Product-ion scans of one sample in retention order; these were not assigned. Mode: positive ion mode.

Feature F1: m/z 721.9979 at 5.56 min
396.3845 4
397.2175 2
398.2734 3
412.3518 2
414.3279 38
415.2728 8
416.4290 2
574.3131 9
575.3408 4
576.3177 100
577.3226 32
578.2281 6
578.3945 2
703.3984 3
704.4132 7
705.3975 3
720.3324 10

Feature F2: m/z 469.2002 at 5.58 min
173.0053 10
183.0962 7
217.1100 14
221.0954 10
259.1073 7
309.0621 8
321.1331 8
323.1527 7
331.0510 11
335.0468 11
336.0402 11
339.1103 7
359.1935 8
371.1705 12
377.1490 15
387.1779 23
397.3015 7
405.2285 18
406.1727 7
415.2041 21
423.2168 14
433.1617 48
434.2408 18
451.2049 100
452.0695 15
452.2588 11
453.1271 12
467.2117 65

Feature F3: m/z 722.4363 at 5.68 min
378.3201 33
379.2741 9
380.3036 9
382.2303 6
396.3216 21
397.2972 5
398.3039 17
398.4539 4
412.2894 14
414.3210 47
415.3047 8
416.3402 7
574.3940 23
575.3691 12
576.3139 100
577.3317 44
578.3234 39
646.3793 5
659.2621 11
662.3270 53
663.3404 15
664.2896 6
702.3828 31
703.3016 12
703.5115 4
704.3776 54
705.3792 22
720.3776 52

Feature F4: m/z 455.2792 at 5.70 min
195.0672 57
228.9280 6
248.9645 6
265.1053 50
266.0657 18
283.0273 75
284.0359 6
292.9028 11
297.0450 10
309.0833 100
310.0782 8
327.0723 13
363.1420 17
365.0531 6
366.9884 8
379.1892 7
396.9701 7
408.3969 13
409.2245 13
420.1891 10
420.9337 14
436.1350 17
436.3614 6
437.1488 77
438.0880 19
438.2666 16
438.9796 6
439.2508 18

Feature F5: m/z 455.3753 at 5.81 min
163.0327 17
190.9978 26
195.0138 26
211.1391 14
223.0103 13
265.0233 27
283.0161 25
295.1140 15
296.0483 24
309.0748 36
310.0098 18
319.0697 42
320.0521 15
367.1170 15
380.1529 18
396.9585 20
409.0726 14
409.8716 16
410.1613 18
411.1473 26
419.1890 19
420.1441 27
421.2424 17
425.2704 19
436.1473 75
437.1899 100
438.1115 66
439.2354 24

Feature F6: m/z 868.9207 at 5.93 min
380.2991 5
398.3291 76
399.3135 14
560.2992 6
561.3861 3
706.4545 100
707.4414 41
708.4238 10
722.4229 98
722.7338 2
723.4211 42
724.4666 6
866.4980 4

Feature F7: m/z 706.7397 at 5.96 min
380.3052 5
398.3348 33
399.3213 8
560.3766 100
561.3457 35
562.3175 6

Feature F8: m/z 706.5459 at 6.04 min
378.3236 2
380.3194 5
396.2729 9
397.3207 5
398.3179 35
399.2199 5
558.3315 22
559.3065 12
559.5479 5
560.3641 100
561.3444 42
562.3761 2
704.3674 95

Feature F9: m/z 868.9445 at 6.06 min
380.3872 3
381.3173 3
398.2990 21
399.3029 9
560.3538 6
706.4136 86
707.4219 30
708.3939 6
722.4189 100
723.4478 45
724.4380 9
848.3099 3
866.4643 5

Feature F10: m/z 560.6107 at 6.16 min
212.9869 5
231.1530 4
249.0316 11
305.1646 6
338.2186 4
380.2787 27
381.3295 8
384.3535 7
397.3222 5
398.3779 100
399.3149 28
400.3593 4
401.0965 6
428.0877 4
429.0721 6
457.0963 5
499.1560 7
501.1469 8
515.1605 5
523.0631 4
524.1188 7
541.1006 6
542.1547 7
543.1354 7
543.8922 4
544.1864 7
545.1827 4
558.2886 18

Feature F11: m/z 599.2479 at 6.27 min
303.1990 18
354.9858 13
397.1727 15
405.1187 13
423.1386 12
449.1907 18
466.2155 14
467.1789 20
490.9921 20
511.2143 18
512.2798 29
535.1087 21
535.9867 16
537.1803 63
538.0878 25
539.1107 17
552.9709 13
553.4008 14
554.2646 16
555.2314 100
556.2107 36
562.1439 21
579.0504 29
579.3068 13
580.0488 45
580.3039 19
581.1311 55
581.8787 18

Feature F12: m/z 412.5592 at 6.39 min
150.1645 17
157.1846 12
173.0914 18
194.9355 9
196.0172 10
206.1618 23
209.1963 9
231.1206 15
235.0542 10
239.2260 10
243.0434 11
249.0361 11
267.1738 31
323.2297 11
335.1158 9
338.1779 12
340.1226 15
348.9905 11
379.1617 13
382.2485 13
384.2805 9
393.1428 16
394.0617 27
395.0432 9
395.4626 12
396.2805 40
397.2648 100
398.3554 31

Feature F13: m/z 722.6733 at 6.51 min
204.1247 12
205.2115 3
215.0532 3
365.1784 5
366.3334 4
380.3410 5
394.3103 3
396.2596 3
398.3340 2
416.4281 3
558.3602 2
574.3677 4
576.3469 15
577.2660 3
577.4580 2
634.1058 2
635.1907 5
659.4282 2
662.4058 4
676.2182 2
690.3862 56
691.4260 22
692.4316 8
704.3820 100
705.4020 38
706.0929 5
706.3978 17
720.4301 3

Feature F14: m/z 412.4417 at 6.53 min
173.1487 12
209.1441 15
211.0373 13
237.0111 13
249.2724 12
267.1013 17
283.1179 32
286.0892 12
295.1307 18
301.1746 33
313.1324 21
321.1727 15
327.2835 12
337.1346 15
349.1582 17
351.2189 25
361.0437 17
365.1216 30
375.0792 18
376.1739 12
379.1924 13
383.0695 19
393.2109 100
394.2760 73
395.0938 44
396.2209 38
397.2639 13
410.1582 28

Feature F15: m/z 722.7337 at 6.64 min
204.1183 15
380.3198 36
381.3317 15
396.3423 18
414.2445 10
474.0847 9
574.2951 17
576.3512 20
577.2697 11
640.5740 9
658.0654 9
659.2115 63
660.2553 21
664.3498 9
678.9465 10
686.2545 18
690.3362 100
691.3444 37
692.4219 13
703.0408 27
703.3571 10
704.3386 95
704.5850 30
705.2031 46
705.4015 38
706.3398 12
714.0532 9
720.3666 12

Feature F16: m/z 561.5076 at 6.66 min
190.9698 20
212.0219 2
213.0217 42
213.9755 6
231.0243 11
231.9516 2
247.0555 8
248.0222 4
249.0270 100
250.0381 12
250.9779 4
283.9909 3
300.9931 2
311.1781 3
333.0713 2
398.3376 5
503.2130 4
542.3151 3
543.2292 10
544.0331 2

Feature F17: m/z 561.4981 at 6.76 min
191.0286 20
192.0622 2
213.0290 34
214.0198 4
231.0124 6
245.0205 3
246.0280 4
247.0161 11
248.0067 4
249.0178 100
250.0372 11
250.9895 2
398.3976 10
399.3327 5
400.2716 3
403.0775 3
430.2204 3
499.1323 3
502.0859 3
506.5235 3
514.0225 4
528.2975 2
542.1418 9
543.2500 12
544.1816 7
544.3464 3
545.2285 3
556.2489 6

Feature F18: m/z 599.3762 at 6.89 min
205.2406 12
214.9524 13
331.1684 18
361.1384 14
430.4292 12
438.0672 22
451.9907 13
466.2864 15
467.9630 19
480.1062 14
482.0549 12
509.7518 11
511.2413 11
513.2036 17
523.2644 11
537.0933 16
537.2712 16
555.2302 100
561.3344 12
562.2278 15
563.9680 14
580.2079 61
581.1655 42
581.4031 14
581.7502 11
582.0587 16
583.0341 16
590.6440 12

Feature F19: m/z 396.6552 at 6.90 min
117.0961 22
129.0843 25
133.0571 25
142.1115 34
145.0819 20
147.1206 29
152.1593 33
155.0777 22
157.0601 100
159.0758 67
164.1343 56
166.1764 61
171.0308 49
173.0789 31
185.0702 36
197.1030 28
253.1549 32
267.1384 20
327.2776 64
339.2010 19
377.2082 46
378.2502 20
379.1416 26
380.3094 40
381.3284 24
382.2556 67
383.2900 48
388.1522 46

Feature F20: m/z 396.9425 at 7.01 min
149.0414 28
150.1025 61
167.0126 34
169.0610 39
181.1012 31
189.0274 70
221.1027 39
253.1673 31
278.1088 34
297.0850 26
314.1101 37
325.1960 48
327.1781 35
342.2839 41
349.0613 27
350.1145 46
350.7738 26
353.1685 31
359.0853 74
377.1212 88
377.3068 64
379.1541 44
380.2410 46
382.2542 36
383.2441 43
388.0725 83
388.6509 100
389.1476 33

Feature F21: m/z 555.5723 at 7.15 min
245.0067 20
257.0540 18
305.0645 22
327.1257 32
347.8698 22
409.0220 21
423.0755 22
424.1050 23
443.0685 38
446.3580 35
447.3309 23
449.2599 20
465.1357 31
490.2148 23
491.3854 22
493.1560 27
494.2042 33
494.9605 23
509.1013 24
511.1936 58
518.5385 26
520.0518 24
526.1060 19
535.9594 22
536.2568 100
537.1680 54
538.2094 66
539.1024 27

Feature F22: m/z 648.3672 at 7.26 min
283.9188 4
310.8997 3
311.9473 5
320.8976 3
321.9595 4
330.9969 4
331.9393 3
333.0002 5
333.9271 13
334.9285 21
335.9661 4
351.7977 4
360.9336 6
361.9355 7
362.9866 8
364.9893 14
390.0012 4
391.0095 5
391.9343 100
392.9227 35
393.9726 4
431.0758 3
441.0549 4
471.0605 3
489.0681 7
520.0132 9
521.0577 9
617.2307 3

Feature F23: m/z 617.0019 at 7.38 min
290.1143 9
318.1158 10
319.1280 5
320.0950 100
321.1360 15
397.2044 5
468.0846 5
477.9604 6
495.3178 5
512.4958 5
517.1663 5
529.0223 5
542.2285 8
553.1169 12
555.1090 6
558.2456 7
569.9985 9
570.9958 6
576.0573 5
579.1661 7
579.9387 6
583.1182 8
597.1690 23
598.1981 25
599.1035 13
600.2904 12
600.9503 5
601.2952 7

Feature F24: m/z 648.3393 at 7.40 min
334.9794 20
351.1912 60
369.0574 16
391.9390 39
447.0987 26
487.1917 18
513.3816 25
514.1510 20
520.2938 17
549.2119 16
584.0352 16
585.0205 20
585.9123 16
601.0518 22
602.1929 16
611.8252 20
612.2087 29
613.1870 27
615.2188 18
628.6639 30
629.1360 71
629.3562 24
629.8824 17
630.2567 62
630.9928 28
631.2037 24
637.9929 17
646.2562 100

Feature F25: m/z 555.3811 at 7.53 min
235.0902 23
307.0995 20
367.1671 20
372.2395 21
377.0842 19
385.1486 19
387.3448 25
402.9578 18
449.0898 23
467.1618 27
469.1295 26
491.1874 31
493.2929 33
509.1276 41
510.1651 35
511.2086 70
512.2070 19
513.1644 24
514.1075 21
516.2673 21
521.1166 22
535.2308 42
536.0505 31
536.2837 39
537.1766 100
537.9009 17
538.1567 40
539.2423 21

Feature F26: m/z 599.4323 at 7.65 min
199.1468 13
328.0131 13
356.2446 16
398.3872 23
400.2721 14
449.1468 20
450.1194 14
481.0758 20
493.1815 36
495.0962 14
495.3589 15
500.1183 20
500.3902 18
509.0973 24
513.1599 23
535.0844 19
537.0771 14
540.0292 15
545.6821 13
555.2555 100
556.2315 29
567.2957 17
577.5327 18
578.3586 18
579.9784 19
580.1827 29
581.2242 51
582.0929 40

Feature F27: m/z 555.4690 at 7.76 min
242.2299 33
291.0676 28
292.7762 26
368.2965 26
369.3344 26
395.8993 34
405.1337 38
408.1415 26
412.1931 28
422.1236 29
441.1638 31
452.0486 36
464.0731 28
470.0213 31
489.1181 37
493.3341 28
496.2981 42
497.8680 31
502.0577 36
511.2423 93
512.1757 64
519.1664 53
519.3721 30
535.9877 37
536.2820 41
537.0567 42
537.2454 40
538.1525 100

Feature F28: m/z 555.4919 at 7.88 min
216.9909 21
281.1349 30
327.1348 29
335.0651 25
338.3032 20
378.1170 26
383.0537 24
391.2351 26
405.1398 33
429.0439 24
429.2158 22
468.2511 27
469.0551 24
469.3390 23
475.1693 21
491.2850 21
493.2062 37
508.2368 20
509.2932 33
510.0694 23
511.2211 100
512.2118 21
520.1011 32
536.2674 80
536.9892 27
537.3229 39
538.1369 22
539.1678 24

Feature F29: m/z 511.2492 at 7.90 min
229.0875 42
243.0894 14
297.0348 27
343.0609 27
355.9907 17
379.0922 14
381.1139 18
391.1770 16
395.1507 16
407.0568 19
421.2888 20
447.1274 19
449.2086 51
450.2229 15
453.2386 18
465.2626 17
467.1323 43
468.1091 16
471.0878 15
473.1500 28
475.2547 21
488.5691 27
491.1987 51
492.1003 47
493.1804 100
494.3021 64
495.2345 42
502.1732 38

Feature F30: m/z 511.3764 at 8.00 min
229.1498 36
252.9827 23
285.0530 16
286.0652 21
291.1155 16
296.0690 23
297.0001 20
341.0767 36
344.1044 17
393.1822 21
394.1935 18
414.9740 20
425.2394 19
432.9909 24
448.2326 17
449.2270 25
453.1483 18
467.2299 58
468.2063 34
473.3306 17
481.2231 28
491.1564 18
492.0908 18
492.2741 46
493.2164 100
494.2623 95
494.8344 17
495.1348 77

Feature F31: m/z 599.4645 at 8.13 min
367.0844 24
396.0844 33
423.1061 25
428.1456 39
467.2590 42
493.1554 28
510.0495 33
510.9918 25
513.2254 30
514.0538 26
525.1155 29
528.1017 26
535.2048 51
536.1783 32
537.2725 58
541.3676 22
555.2429 100
556.0089 47
562.2405 31
564.0586 25
572.4902 27
573.0220 21
577.8989 25
579.8007 29
580.2070 60
581.0895 100
582.2859 28
583.3387 37

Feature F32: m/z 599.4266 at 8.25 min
183.0695 28
201.1258 55
317.0670 25
401.1450 30
405.1390 34
423.0589 26
429.0538 25
468.2007 25
493.2028 23
495.0536 34
501.1590 33
503.0218 24
511.2611 22
513.1060 26
518.0309 25
538.2604 26
539.9600 22
555.2592 95
556.2028 29
557.2615 22
563.2164 38
564.2148 26
568.3030 29
569.2400 22
580.2306 100
580.7119 26
581.2483 81
582.1273 50

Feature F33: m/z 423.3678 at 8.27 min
223.0669 23
233.1416 6
241.0311 6
265.1314 7
277.1394 20
278.1428 6
279.1281 19
293.1868 8
295.1226 86
296.1599 9
297.1013 8
309.1130 15
311.1907 6
323.1553 6
335.1491 11
351.0693 74
352.0342 12
369.1084 73
370.0918 10
381.1253 6
387.2104 8
401.1884 100
402.1775 46
403.1873 56
404.1943 15
405.2484 56
406.2210 14
410.1799 7

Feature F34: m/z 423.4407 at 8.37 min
161.1468 12
189.1568 12
212.0271 14
222.9991 13
253.0220 14
259.2093 12
263.0145 31
277.1465 17
279.2036 11
293.0931 15
295.0878 52
309.0680 17
310.0964 17
311.0862 12
335.1746 18
351.0514 20
353.1856 14
369.0417 49
369.2626 17
388.2853 26
389.2210 31
400.1786 12
404.3127 22
405.2799 100
406.2764 26
406.6505 18
407.2381 77
412.6798 11

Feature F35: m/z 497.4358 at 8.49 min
253.1510 2
267.1367 2
283.0121 3
324.0695 3
359.1864 9
367.1759 3
369.2485 4
370.2442 3
371.1811 100
372.1830 18
387.1379 4
399.0824 2
411.1054 2
421.1979 3
435.1668 3
438.0630 2
439.2489 3
451.1530 3
453.2373 6
455.1605 3
462.1491 3
467.1641 3
471.4411 2
477.1849 6
478.2560 15
479.2458 28
480.2032 13
481.2319 11

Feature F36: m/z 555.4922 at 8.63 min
319.2068 34
321.1340 25
336.1382 24
379.2093 29
406.3077 23
422.0988 45
436.9654 39
439.2049 50
452.2069 27
458.2076 46
467.2320 43
468.2591 40
475.2094 38
476.5219 23
495.9259 57
508.8489 32
510.3163 49
511.1956 100
512.1989 72
527.5862 27
535.9113 41
536.4341 30
536.9596 38
537.2174 73
537.9547 38
538.3550 36
539.1335 34
539.3868 43

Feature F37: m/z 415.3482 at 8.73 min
115.1265 4
119.0930 100
120.1584 9
127.0659 7
133.0257 18
134.0707 3
151.0706 3
246.9046 6
258.0244 3
259.0671 6
265.0547 3
276.2468 3
277.0088 12
279.0025 7
295.0515 40
296.2322 2
380.9693 2
396.3692 2
397.1404 18
397.3021 2
398.3048 3

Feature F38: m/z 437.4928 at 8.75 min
158.9603 8
173.0191 5
227.1156 4
234.9605 9
257.1779 8
259.0929 8
269.0829 6
279.0788 4
301.2269 5
303.0606 100
304.1797 24
319.1674 5
363.2315 4
373.3373 4
375.1819 6
375.3604 7
379.1762 7
393.1135 7
401.3052 5
402.1384 5
402.3075 4
403.2095 6
407.1066 14
408.2110 5
419.1595 27
420.1899 5
421.2168 16
429.2222 5

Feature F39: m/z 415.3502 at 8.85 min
117.0171 6
119.0742 100
120.0554 7
123.1109 3
127.0195 7
133.1109 16
150.9902 4
193.9281 2
200.8972 2
210.9907 2
228.8377 3
247.0790 5
258.9844 5
261.0765 3
277.0929 10
279.0658 6
295.0746 27
295.9776 4
311.9794 2
351.1442 3
352.9591 2
355.2715 4
393.7004 2
395.3321 12
395.8670 2
396.2427 6
397.1414 14
398.1075 3

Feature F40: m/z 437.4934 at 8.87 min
173.0758 13
187.1304 14
191.1516 18
255.1325 16
259.1026 17
276.8972 15
279.0850 15
293.1854 17
295.1386 23
297.0889 15
303.1385 83
304.0148 17
304.2015 14
336.1688 15
363.2144 17
367.1422 14
377.1121 20
379.1625 13
391.2107 46
393.0865 13
401.2230 14
403.2172 32
407.1357 18
417.9123 16
418.1253 27
419.2193 100
420.2071 30
421.1705 83

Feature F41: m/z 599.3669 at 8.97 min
379.2520 25
387.2831 20
405.0630 27
407.2928 19
423.1125 20
424.2039 26
449.2018 17
467.0228 36
467.4617 19
468.1210 21
476.3343 27
493.2528 27
495.2277 21
497.2733 25
511.1164 38
525.2823 17
535.1755 19
541.2296 74
555.2028 100
556.2327 22
567.1478 24
574.4973 19
579.3340 20
580.1304 30
581.2570 82
582.1915 62
583.3140 32
597.1331 22

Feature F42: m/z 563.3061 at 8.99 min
241.0712 3
253.0220 3
345.9656 2
363.1087 5
417.1581 3
433.1905 3
435.1112 3
442.2094 2
448.1783 3
463.4405 2
465.1884 9
466.1115 4
478.2719 2
488.1475 3
491.1272 29
492.2030 6
499.1606 2
517.2521 3
519.1481 100
520.1941 25
521.2287 6
527.2674 2
543.2438 3
544.1144 3
545.2294 4
546.2323 2
553.9622 6

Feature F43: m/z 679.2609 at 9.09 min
249.0080 16
330.0569 7
331.1017 11
348.0838 8
349.1165 28
350.1059 18
365.0573 8
366.1462 24
367.1154 100
368.1454 24
497.1508 6
507.1707 8
524.1837 47
525.2226 33
526.2069 12
538.0681 7
539.1326 8
549.2339 7
554.0170 5
554.2155 5
555.1671 9
567.1665 28
568.1378 6
642.1813 10
643.2108 5
659.2576 9
660.2673 42
661.1754 15

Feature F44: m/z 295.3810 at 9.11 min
111.0383 2
121.0296 3
123.0965 6
135.1396 4
139.0556 2
149.0860 4
151.1022 2
153.1617 3
157.0401 15
161.1557 8
165.1128 3
167.1388 3
175.0540 9
177.1196 4
179.1194 7
181.1400 2
185.1180 2
193.1562 2
195.0688 3
217.1914 2
231.1719 5
241.1578 10
249.1809 4
259.1941 13
260.1276 4
277.1864 100
278.1738 11

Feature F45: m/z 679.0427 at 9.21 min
190.9869 5
249.0561 100
250.0579 17
251.0602 5
267.1318 6
269.1593 5
367.0981 4
375.2769 26
376.3321 5
382.9830 2
393.2894 14
394.2641 3
411.2778 11
412.3015 4
517.1810 2
562.1722 2
590.0830 2
615.1329 5
616.1575 2
619.2229 3
638.6157 3
643.1261 3
659.1385 4
660.3838 8
661.2527 3
661.8396 2
662.4370 2

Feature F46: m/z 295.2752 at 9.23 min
107.1341 7
133.0670 4
135.1469 6
137.0712 9
145.0992 3
147.1022 5
149.1027 6
151.0775 13
159.1174 7
161.0657 9
163.0736 5
165.1380 11
177.1037 9
179.0200 4
179.2081 4
181.0960 4
183.0759 4
205.1061 4
223.1198 4
237.1219 6
241.2119 5
249.1965 4
259.1943 15
266.1538 5
275.1787 41
276.2484 6
277.1769 100
293.1894 6

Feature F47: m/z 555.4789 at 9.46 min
277.0016 24
284.1205 21
341.1519 24
379.1363 40
415.1802 22
423.1494 36
425.1586 27
430.1058 28
434.1258 23
465.1678 52
467.2204 22
493.3179 52
494.3155 21
495.1981 23
496.3517 29
509.5966 18
510.1534 19
511.2529 57
512.2843 39
520.2520 29
523.9283 17
536.2864 100
536.6546 32
537.2354 60
538.1731 47
538.3286 17
538.8524 32
539.2947 17

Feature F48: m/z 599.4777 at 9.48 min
199.0822 16
356.1781 14
375.2674 23
384.3958 29
412.2805 14
423.1823 15
429.2990 25
434.0851 18
449.1357 20
455.2094 19
464.3465 21
467.2032 27
484.2429 17
511.2973 32
527.3918 20
534.8073 20
537.2755 34
538.2642 34
540.2065 19
555.1873 80
556.1990 41
564.2448 32
569.3288 17
576.2784 25
580.1071 57
581.2585 100
582.4129 25
583.3077 17

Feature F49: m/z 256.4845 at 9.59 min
108.9902 14
134.9907 6
136.0844 11
136.9576 4
149.0837 4
159.8657 6
163.0529 10
170.1781 8
171.1467 11
176.9908 17
178.1152 5
182.9594 15
186.1154 12
192.9280 10
197.8945 4
211.0833 12
212.1185 14
213.0387 17
214.0842 8
219.1414 100
227.0532 29
229.1158 52
232.7388 4
237.1729 77
238.8038 4
239.1714 19

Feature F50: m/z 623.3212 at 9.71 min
223.1531 2
277.1379 3
295.1666 3
351.1345 8
369.1381 39
370.1722 6
401.2517 2
405.1912 3
423.1878 100
424.1898 19
441.1861 15
442.2718 4
477.2527 41
478.2961 8
495.2151 49
496.2398 8
507.3051 2
530.1458 3
551.1794 77
552.1789 17
553.1823 4
569.2150 69
570.2139 13
571.2751 3
601.2085 27
602.1919 19
603.1986 10
604.2449 4

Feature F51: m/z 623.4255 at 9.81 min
224.0957 9
295.2460 8
338.1156 8
351.1528 11
358.0218 14
369.0854 44
370.1013 9
409.1859 7
423.1754 100
424.1679 30
441.0158 10
441.2566 12
476.3971 8
476.8590 21
477.2528 67
478.2845 10
495.2542 39
496.2485 8
547.1755 7
551.1686 89
552.2228 23
569.1716 71
570.2040 21
577.3290 9
604.1940 21
605.0848 7
606.0085 10
606.1892 8

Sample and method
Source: Fungi
Acquired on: amaZon X
Preparation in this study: Crude extracts of fungal strains in pure culture analysed by UPLC-ESI-MS/MS on an amaZon X ion trap.
Material: crude extract of pure fungal culture
Setting: root endosphere isolate
Method: UPLC-ESI-MS/MS, amaZon X
Dataset: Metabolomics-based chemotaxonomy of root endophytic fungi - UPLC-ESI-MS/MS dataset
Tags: Endophytes, Fungi
